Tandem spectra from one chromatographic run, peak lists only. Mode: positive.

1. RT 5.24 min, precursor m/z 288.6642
    70.026 Th / 19
    86.059 Th / 5
    91.017 Th / 3
    93.010 Th / 3
    107.029 Th / 4
    110.038 Th / 100
    111.041 Th / 8
    112.052 Th / 3
    116.039 Th / 24
    120.051 Th / 3
    130.035 Th / 3
    138.039 Th / 5
    170.988 Th / 3
    174.990 Th / 3
    178.109 Th / 46
    179.112 Th / 4
    183.125 Th / 4
    206.106 Th / 9
    223.135 Th / 57
    224.139 Th / 8
    251.132 Th / 24
    252.139 Th / 3

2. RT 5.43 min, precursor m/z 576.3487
    70.025 Th / 7
    110.039 Th / 42
    116.040 Th / 10
    138.038 Th / 11
    178.109 Th / 27
    183.126 Th / 77
    211.123 Th / 66
    212.128 Th / 9
    215.118 Th / 7
    223.135 Th / 100
    224.138 Th / 20
    229.134 Th / 17
    251.133 Th / 62
    252.135 Th / 10
    314.157 Th / 5
    324.218 Th / 7
    326.196 Th / 19
    337.308 Th / 6
    433.290 Th / 6
    461.280 Th / 9
    466.357 Th / 6
    576.350 Th / 5

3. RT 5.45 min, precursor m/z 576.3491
    70.025 Th / 6
    110.039 Th / 36
    116.039 Th / 16
    138.038 Th / 6
    178.111 Th / 21
    183.126 Th / 62
    184.131 Th / 7
    206.106 Th / 9
    211.123 Th / 64
    212.128 Th / 8
    215.120 Th / 5
    223.136 Th / 100
    224.140 Th / 14
    229.136 Th / 10
    235.094 Th / 5
    251.133 Th / 65
    252.136 Th / 12
    280.284 Th / 5
    326.195 Th / 24
    327.204 Th / 5
    461.284 Th / 7
    576.346 Th / 7

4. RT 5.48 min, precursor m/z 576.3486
    70.026 Th / 8
    110.039 Th / 55
    116.038 Th / 20
    138.037 Th / 11
    178.110 Th / 31
    183.126 Th / 85
    184.129 Th / 9
    206.110 Th / 7
    211.123 Th / 73
    212.126 Th / 13
    215.118 Th / 5
    223.136 Th / 100
    224.138 Th / 16
    229.135 Th / 13
    235.103 Th / 6
    251.133 Th / 68
    252.137 Th / 10
    280.284 Th / 7
    324.216 Th / 5
    326.195 Th / 27
    461.276 Th / 7
    576.349 Th / 7

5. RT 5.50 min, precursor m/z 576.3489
    70.026 Th / 6
    86.058 Th / 3
    110.039 Th / 37
    116.039 Th / 13
    138.037 Th / 9
    178.109 Th / 20
    183.126 Th / 47
    184.127 Th / 8
    206.107 Th / 11
    211.123 Th / 61
    212.128 Th / 6
    217.097 Th / 3
    223.135 Th / 100
    224.137 Th / 12
    229.137 Th / 8
    251.134 Th / 63
    252.136 Th / 7
    314.162 Th / 4
    326.193 Th / 17
    327.198 Th / 6
    461.278 Th / 8
    576.352 Th / 7

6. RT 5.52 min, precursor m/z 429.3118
    70.026 Th / 9
    84.045 Th / 4
    104.959 Th / 4
    110.038 Th / 12
    120.050 Th / 6
    155.054 Th / 4
    166.035 Th / 7
    181.072 Th / 5
    215.120 Th / 7
    217.107 Th / 4
    221.082 Th / 4
    235.103 Th / 6
    241.096 Th / 4
    266.104 Th / 5
    269.091 Th / 7
    276.094 Th / 5
    302.134 Th / 5
    346.139 Th / 4
    363.163 Th / 7
    397.157 Th / 6
    429.311 Th / 100

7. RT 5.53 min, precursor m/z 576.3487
    70.025 Th / 18
    110.038 Th / 45
    116.039 Th / 19
    138.037 Th / 9
    178.110 Th / 30
    183.125 Th / 87
    184.130 Th / 9
    206.107 Th / 5
    211.123 Th / 66
    212.128 Th / 14
    223.136 Th / 100
    224.136 Th / 19
    229.134 Th / 13
    251.133 Th / 73
    252.137 Th / 9
    314.156 Th / 4
    326.194 Th / 25
    327.202 Th / 6
    363.164 Th / 4
    461.285 Th / 10
    462.280 Th / 6
    576.350 Th / 7

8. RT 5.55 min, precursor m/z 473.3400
    70.028 Th / 4
    86.058 Th / 8
    110.039 Th / 5
    128.923 Th / 7
    129.073 Th / 10
    229.136 Th / 11
    251.030 Th / 12
    307.095 Th / 12
    363.165 Th / 10
    473.339 Th / 100

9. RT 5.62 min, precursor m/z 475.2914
    70.027 Th / 4
    104.959 Th / 5
    143.050 Th / 3
    172.957 Th / 7
    176.042 Th / 3
    178.110 Th / 3
    229.134 Th / 7
    251.030 Th / 100
    252.033 Th / 14
    307.096 Th / 69
    308.100 Th / 11
    363.164 Th / 71
    364.167 Th / 12
    473.341 Th / 6

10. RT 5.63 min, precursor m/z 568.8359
    86.058 Th / 8
    129.074 Th / 5
    183.125 Th / 7
    186.100 Th / 6
    186.971 Th / 5
    211.122 Th / 6
    213.064 Th / 11
    215.121 Th / 5
    226.097 Th / 11
    228.149 Th / 5
    230.094 Th / 100
    231.098 Th / 13
    244.109 Th / 5
    339.191 Th / 15
    340.192 Th / 6
    451.205 Th / 5
    468.236 Th / 13
    553.331 Th / 5

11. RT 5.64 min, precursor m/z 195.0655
    70.025 Th / 3
    83.024 Th / 6
    98.024 Th / 2
    109.007 Th / 6
    110.038 Th / 30
    123.012 Th / 21
    138.037 Th / 100
    139.039 Th / 4
    154.049 Th / 4
    195.065 Th / 29

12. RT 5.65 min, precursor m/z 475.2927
    70.025 Th / 2
    91.017 Th / 4
    104.960 Th / 3
    128.928 Th / 3
    133.073 Th / 2
    147.086 Th / 3
    251.029 Th / 100
    252.034 Th / 13
    269.040 Th / 2
    307.096 Th / 82
    308.099 Th / 19
    309.103 Th / 4
    325.111 Th / 3
    363.162 Th / 57
    364.168 Th / 21
    381.171 Th / 2
    419.225 Th / 2
    473.338 Th / 3
    475.297 Th / 2

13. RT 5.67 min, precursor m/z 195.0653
    69.005 Th / 3
    83.023 Th / 10
    98.024 Th / 3
    109.007 Th / 5
    110.039 Th / 27
    123.011 Th / 19
    124.081 Th / 3
    138.038 Th / 100
    139.040 Th / 4
    154.047 Th / 4
    195.065 Th / 23

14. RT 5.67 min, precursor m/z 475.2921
    147.090 Th / 3
    251.030 Th / 100
    252.033 Th / 15
    269.042 Th / 3
    307.096 Th / 88
    308.099 Th / 16
    363.161 Th / 56
    364.166 Th / 18
    419.225 Th / 3

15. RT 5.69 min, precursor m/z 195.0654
    69.005 Th / 2
    70.025 Th / 3
    83.023 Th / 8
    98.026 Th / 4
    109.005 Th / 3
    110.039 Th / 29
    123.012 Th / 15
    124.082 Th / 3
    138.038 Th / 100
    139.040 Th / 3
    154.048 Th / 5
    195.066 Th / 25

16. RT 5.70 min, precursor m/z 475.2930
    186.973 Th / 2
    251.029 Th / 100
    252.033 Th / 12
    269.043 Th / 3
    307.096 Th / 76
    308.099 Th / 9
    363.162 Th / 45
    364.165 Th / 15
    419.226 Th / 2

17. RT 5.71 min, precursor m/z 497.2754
    84.045 Th / 5
    120.050 Th / 5
    154.101 Th / 5
    238.235 Th / 8
    334.297 Th / 5
    441.210 Th / 27
    442.209 Th / 12
    497.276 Th / 100

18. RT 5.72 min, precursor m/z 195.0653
    69.005 Th / 4
    70.026 Th / 3
    83.023 Th / 7
    98.026 Th / 5
    109.007 Th / 4
    110.038 Th / 25
    123.012 Th / 17
    124.081 Th / 3
    138.038 Th / 100
    139.042 Th / 3
    154.047 Th / 5
    195.064 Th / 23

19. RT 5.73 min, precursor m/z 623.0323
    269.922 Th / 6
    274.916 Th / 5
    289.930 Th / 8
    291.925 Th / 5
    329.946 Th / 5
    331.942 Th / 15
    333.939 Th / 6
    351.950 Th / 7
    373.955 Th / 6
    393.964 Th / 26
    413.969 Th / 15
    415.965 Th / 16
    455.982 Th / 21
    457.976 Th / 6
    475.987 Th / 27
    477.984 Th / 41
    540.004 Th / 100
    541.005 Th / 8
    558.015 Th / 34
    619.441 Th / 11
    620.442 Th / 10
    623.032 Th / 81

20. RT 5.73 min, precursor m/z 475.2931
    104.957 Th / 4
    128.921 Th / 4
    186.974 Th / 2
    229.139 Th / 2
    251.030 Th / 100
    252.034 Th / 11
    269.042 Th / 4
    307.096 Th / 67
    308.100 Th / 22
    309.100 Th / 4
    325.110 Th / 2
    363.162 Th / 42
    364.167 Th / 8
    365.168 Th / 4

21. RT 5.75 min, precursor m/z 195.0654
    69.005 Th / 3
    70.026 Th / 5
    83.023 Th / 9
    98.026 Th / 5
    109.006 Th / 5
    110.038 Th / 25
    123.012 Th / 20
    124.083 Th / 2
    138.037 Th / 100
    139.039 Th / 3
    154.047 Th / 4
    169.106 Th / 2
    195.065 Th / 25

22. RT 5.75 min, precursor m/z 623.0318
    247.914 Th / 4
    269.922 Th / 6
    287.932 Th / 6
    289.929 Th / 9
    291.924 Th / 5
    329.947 Th / 4
    331.942 Th / 16
    351.951 Th / 11
    352.934 Th / 5
    353.946 Th / 5
    373.954 Th / 7
    393.963 Th / 24
    413.969 Th / 17
    415.966 Th / 14
    455.982 Th / 23
    457.981 Th / 8
    475.989 Th / 25
    477.984 Th / 40
    540.004 Th / 100
    541.007 Th / 12
    558.015 Th / 38
    623.032 Th / 81

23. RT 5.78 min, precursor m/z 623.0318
    269.922 Th / 5
    287.933 Th / 5
    289.928 Th / 8
    290.913 Th / 6
    291.925 Th / 6
    311.937 Th / 5
    331.944 Th / 15
    351.950 Th / 8
    353.945 Th / 5
    373.957 Th / 6
    393.962 Th / 26
    395.958 Th / 5
    413.969 Th / 15
    415.966 Th / 13
    455.981 Th / 21
    457.980 Th / 5
    475.990 Th / 25
    477.984 Th / 39
    540.004 Th / 100
    541.008 Th / 9
    558.015 Th / 31
    623.032 Th / 69

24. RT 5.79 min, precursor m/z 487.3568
    104.958 Th / 5
    110.040 Th / 3
    128.925 Th / 3
    136.047 Th / 3
    229.137 Th / 15
    485.101 Th / 4
    487.356 Th / 100

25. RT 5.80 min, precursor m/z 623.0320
    125.961 Th / 5
    269.921 Th / 5
    287.935 Th / 6
    289.927 Th / 8
    290.913 Th / 5
    291.923 Th / 6
    311.933 Th / 5
    331.943 Th / 15
    351.949 Th / 11
    353.946 Th / 6
    393.962 Th / 30
    395.960 Th / 6
    413.970 Th / 18
    415.965 Th / 17
    455.983 Th / 26
    457.978 Th / 6
    475.988 Th / 27
    477.985 Th / 37
    540.003 Th / 100
    541.007 Th / 10
    558.016 Th / 36
    623.032 Th / 75

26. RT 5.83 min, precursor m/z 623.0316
    125.961 Th / 5
    269.921 Th / 6
    289.930 Th / 8
    291.925 Th / 7
    331.943 Th / 15
    333.939 Th / 5
    351.950 Th / 12
    352.934 Th / 5
    353.946 Th / 5
    371.960 Th / 4
    393.961 Th / 27
    413.969 Th / 17
    415.966 Th / 13
    455.981 Th / 21
    457.977 Th / 8
    475.989 Th / 28
    477.984 Th / 40
    478.984 Th / 5
    540.004 Th / 100
    541.008 Th / 6
    558.016 Th / 34
    623.031 Th / 75

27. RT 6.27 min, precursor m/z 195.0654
    72.042 Th / 2
    83.024 Th / 9
    98.025 Th / 3
    107.015 Th / 2
    109.006 Th / 6
    110.039 Th / 33
    123.012 Th / 19
    124.084 Th / 3
    138.038 Th / 100
    139.038 Th / 2
    154.047 Th / 7
    195.065 Th / 20

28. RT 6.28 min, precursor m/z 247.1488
    83.021 Th / 6
    107.027 Th / 12
    120.050 Th / 12
    124.056 Th / 100
    125.061 Th / 11
    148.059 Th / 27
    154.048 Th / 7
    165.089 Th / 8

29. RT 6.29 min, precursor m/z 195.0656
    70.026 Th / 3
    81.007 Th / 3
    83.023 Th / 10
    98.024 Th / 4
    109.007 Th / 6
    110.038 Th / 32
    123.012 Th / 9
    138.038 Th / 100
    139.042 Th / 3
    154.048 Th / 3
    195.065 Th / 23

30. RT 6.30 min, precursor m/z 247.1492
    83.024 Th / 6
    107.027 Th / 9
    120.049 Th / 13
    124.057 Th / 100
    148.058 Th / 16
    149.064 Th / 5
    154.047 Th / 11
    165.089 Th / 5

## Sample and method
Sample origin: Paenibacillus
Mass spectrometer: impact HD
Study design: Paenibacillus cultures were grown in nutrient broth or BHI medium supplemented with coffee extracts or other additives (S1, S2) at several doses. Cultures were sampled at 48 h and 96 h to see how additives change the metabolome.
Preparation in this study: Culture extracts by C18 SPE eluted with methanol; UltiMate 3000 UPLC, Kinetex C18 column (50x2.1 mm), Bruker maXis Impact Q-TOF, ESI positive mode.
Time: 48 h
Material: bacterial culture extract
Medium: BHI
Treatment: coffee extract
Data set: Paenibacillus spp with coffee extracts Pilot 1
